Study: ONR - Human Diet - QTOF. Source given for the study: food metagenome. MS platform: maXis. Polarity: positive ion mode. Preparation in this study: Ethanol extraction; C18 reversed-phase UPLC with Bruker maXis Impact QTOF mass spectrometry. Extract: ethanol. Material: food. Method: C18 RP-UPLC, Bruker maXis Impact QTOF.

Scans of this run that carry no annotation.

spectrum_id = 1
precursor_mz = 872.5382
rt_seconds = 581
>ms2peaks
804.5533[999] 805.5558[719] 745.4801[498] 283.0201[471]
621.4857[346] 146.9831[289] 746.4818[233] 622.4881[194]
806.5557[158] 853.4814[99] 184.0736[98] 86.0958[98]
870.6200[92] 599.5006[87]

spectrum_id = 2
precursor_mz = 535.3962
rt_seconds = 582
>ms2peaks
535.3974[999] 533.3777[209] 532.3526[128] 532.8606[121]
255.1203[96] 123.0432[56] 249.1087[49] 137.0583[46]
85.1008[45] 277.1407[45]

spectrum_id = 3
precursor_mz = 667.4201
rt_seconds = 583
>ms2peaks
665.4944[999] 599.4250[794] 311.2931[604] 600.4340[403]
664.4836[257] 621.4109[133] 409.2568[114] 283.2659[113]
317.2087[75] 312.2967[74] 663.4730[55] 601.4367[54]
333.2141[54] 373.2344[54]

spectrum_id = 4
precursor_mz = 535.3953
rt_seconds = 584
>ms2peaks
533.3832[999] 535.3937[139] 221.1145[106] 532.8663[42]
277.1391[40] 305.2106[35] 107.0849[32]

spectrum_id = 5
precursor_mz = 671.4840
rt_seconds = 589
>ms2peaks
671.4863[999] 669.4670[227] 668.4611[115] 347.2881[85]
283.2627[54] 335.2220[52] 375.2471[45] 311.2993[42]
317.2041[42] 668.5236[30] 320.2285[28] 312.2957[27]
319.2260[25] 391.2359[25]

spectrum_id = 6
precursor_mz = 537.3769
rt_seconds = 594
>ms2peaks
495.2989[999] 496.3038[365] 537.3742[254] 535.4033[100]
282.2772[97] 497.3082[64] 281.1384[50] 535.2502[48]
267.1227[47] 195.0979[45] 181.0807[42] 223.0990[42]
535.3251[40] 123.0394[39]

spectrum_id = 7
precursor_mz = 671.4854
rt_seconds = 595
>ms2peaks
671.4878[999] 669.4702[692] 601.4438[510] 602.4436[154]
668.4765[73] 391.2466[71] 623.4250[63] 335.2202[55]
283.2606[46] 333.2112[44] 317.2078[42] 668.6218[40]
335.1791[36] 603.4547[36]

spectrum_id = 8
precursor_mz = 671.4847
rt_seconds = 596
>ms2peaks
669.4697[999] 671.4864[554] 601.4445[417] 602.4509[158]
623.4221[93] 389.2299[64] 668.4544[63] 335.2204[59]
335.1840[56] 283.2664[52] 333.2019[49] 261.2236[43]
181.0863[37] 571.4752[37]

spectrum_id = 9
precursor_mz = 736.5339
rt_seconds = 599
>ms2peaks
736.5338[999] 482.3104[9]

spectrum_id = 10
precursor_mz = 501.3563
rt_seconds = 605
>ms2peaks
501.3553[999] 375.2875[558] 376.2913[199] 403.3211[63]
150.0275[51] 109.0242[48] 499.3784[45] 181.0845[43]
357.2789[41] 311.1611[39] 237.1069[38] 239.0918[37]
179.1018[35] 179.0684[32]

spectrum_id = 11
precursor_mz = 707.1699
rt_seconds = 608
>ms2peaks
707.1689[999] 357.0700[46] 223.0635[28] 355.0682[28]
313.2748[25] 356.0733[19] 301.0591[19] 358.0700[18]
373.1006[18] 361.0237[17] 609.5084[15] 705.4597[14]
287.0079[14] 591.5004[13]

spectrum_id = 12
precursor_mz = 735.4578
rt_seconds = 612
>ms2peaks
619.4724[999] 597.4896[851] 620.4721[612] 717.4428[481]
718.4484[306] 598.4884[277] 735.4540[190] 120.9670[177]
637.4763[176] 184.0720[162] 575.5004[159] 164.0078[153]
95.0856[123] 638.4825[111]

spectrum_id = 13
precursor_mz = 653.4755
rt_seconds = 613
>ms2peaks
653.4750[999] 319.2285[80] 651.4666[58] 341.3091[34]
650.5031[32] 651.3915[32] 197.0798[32] 163.0720[31]
123.0430[30] 375.2587[28] 357.2375[28] 209.0736[24]
323.1469[23] 109.1004[22]

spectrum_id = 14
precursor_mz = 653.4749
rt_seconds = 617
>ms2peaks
653.4755[999] 651.4589[402] 317.2089[120] 650.5063[74]
373.2336[57] 318.2125[38] 337.2782[27] 365.1547[25]
121.0998[17] 283.2681[17] 329.1582[17] 335.1551[17]
553.4371[17] 95.0860[16]

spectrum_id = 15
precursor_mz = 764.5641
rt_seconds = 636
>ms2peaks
764.5660[999] 184.0723[216] 576.5041[76] 629.4852[41]
761.4718[34] 197.0835[31] 761.5807[28] 762.5015[26]
185.0764[24] 123.0405[24] 457.2361[22] 135.1151[19]
86.0943[19] 365.1584[18]

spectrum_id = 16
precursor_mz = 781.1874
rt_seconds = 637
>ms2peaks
184.0732[999] 781.1873[652] 355.0702[58] 185.0762[54]
357.0707[44] 356.0722[40]

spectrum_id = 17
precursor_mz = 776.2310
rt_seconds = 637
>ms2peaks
355.0711[999] 299.0608[334] 359.0295[326] 356.0714[306]
184.0734[297] 223.0634[282] 371.0993[280] 357.0674[232]
281.0527[204] 429.0912[193] 285.0092[165] 341.0177[164]
430.0913[112] 297.0816[112]

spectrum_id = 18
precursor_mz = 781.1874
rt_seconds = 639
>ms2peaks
184.0732[999] 781.1880[330] 185.0755[62] 355.0714[47]
357.0704[38]

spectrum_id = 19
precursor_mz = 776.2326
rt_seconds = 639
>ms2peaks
355.0701[999] 184.0730[999] 371.1002[359] 299.0623[352]
356.0701[321] 223.0640[254] 359.0306[194] 360.0330[186]
429.0898[168] 430.0920[164] 225.0445[158] 285.0106[125]
445.1173[116] 357.0675[115]

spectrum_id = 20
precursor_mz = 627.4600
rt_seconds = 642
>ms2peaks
627.4597[999] 624.0358[959] 315.1938[141] 625.0361[106]
625.3945[82] 625.4467[76] 542.0185[73] 625.3022[66]
371.2164[65] 313.2787[54] 277.2213[52] 123.0415[50]
181.0800[47] 197.0785[43]

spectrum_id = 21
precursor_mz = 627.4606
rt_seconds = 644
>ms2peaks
624.0333[999] 627.4594[636] 625.0376[145] 625.3934[139]
625.4749[106] 315.1940[92] 542.0136[88] 625.3102[77]
624.4758[55] 237.1114[54] 123.0426[51] 395.9711[46]
295.1512[44] 313.2721[44]

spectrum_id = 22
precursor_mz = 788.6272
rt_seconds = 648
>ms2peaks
608.5604[999] 184.0735[568] 626.5696[420] 280.2630[323]
609.5652[299] 298.2743[264] 262.2529[203] 627.5730[150]
590.5479[117] 328.3236[113] 591.5529[101] 187.0359[91]
195.0016[91] 185.0772[83]

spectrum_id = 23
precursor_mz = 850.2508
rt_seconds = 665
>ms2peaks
355.0697[999] 371.1007[319] 356.0707[307] 359.0293[291]
299.0614[230] 429.0870[195] 357.0675[160] 223.0641[142]
285.0086[140] 341.0179[124] 281.0493[101] 372.1003[95]
297.0813[91] 360.0294[86]

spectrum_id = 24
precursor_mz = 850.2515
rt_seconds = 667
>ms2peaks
355.0697[999] 356.0711[559] 371.0989[425] 299.0626[328]
429.0877[316] 223.0628[303] 359.0310[272] 281.0502[198]
341.0169[186] 357.0671[170] 372.1018[151] 360.0307[121]
373.0929[111] 358.0667[96]

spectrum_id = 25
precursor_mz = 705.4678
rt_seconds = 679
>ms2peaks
637.4811[999] 638.4890[437] 611.4636[131] 639.4866[126]
703.5208[106] 197.0753[58] 195.0992[56] 702.3594[56]
255.1180[55] 323.1954[55] 181.0876[54] 123.0415[48]
217.1138[45] 703.4425[44]

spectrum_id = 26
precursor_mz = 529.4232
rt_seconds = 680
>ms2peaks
529.4235[999] 123.0439[100] 209.0785[68] 527.3955[53]
221.1152[52] 223.0940[37] 296.1185[35] 197.0786[33]
195.0656[32] 123.0854[32] 193.0865[30] 265.1046[28]
469.3604[27] 237.1523[26]

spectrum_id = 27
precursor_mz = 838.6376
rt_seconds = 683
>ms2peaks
838.6393[999] 835.5850[15]

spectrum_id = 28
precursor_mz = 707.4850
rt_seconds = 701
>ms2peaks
639.4962[999] 640.4985[463] 641.5055[120] 707.4807[63]
611.4609[56]

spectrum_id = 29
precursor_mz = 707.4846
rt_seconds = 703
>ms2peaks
639.4963[999] 640.4984[438] 641.4991[130] 325.2134[48]
705.5567[38] 237.1102[36] 611.4685[34] 705.5122[30]

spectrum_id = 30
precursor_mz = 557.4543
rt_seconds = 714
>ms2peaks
557.4550[999] 181.0823[111] 123.0423[104] 311.1483[86]
137.0597[73] 255.1238[69] 555.3054[69] 237.1023[65]
253.1371[60] 209.0826[58] 555.4432[58] 267.1172[54]
249.1054[46] 138.0648[45]
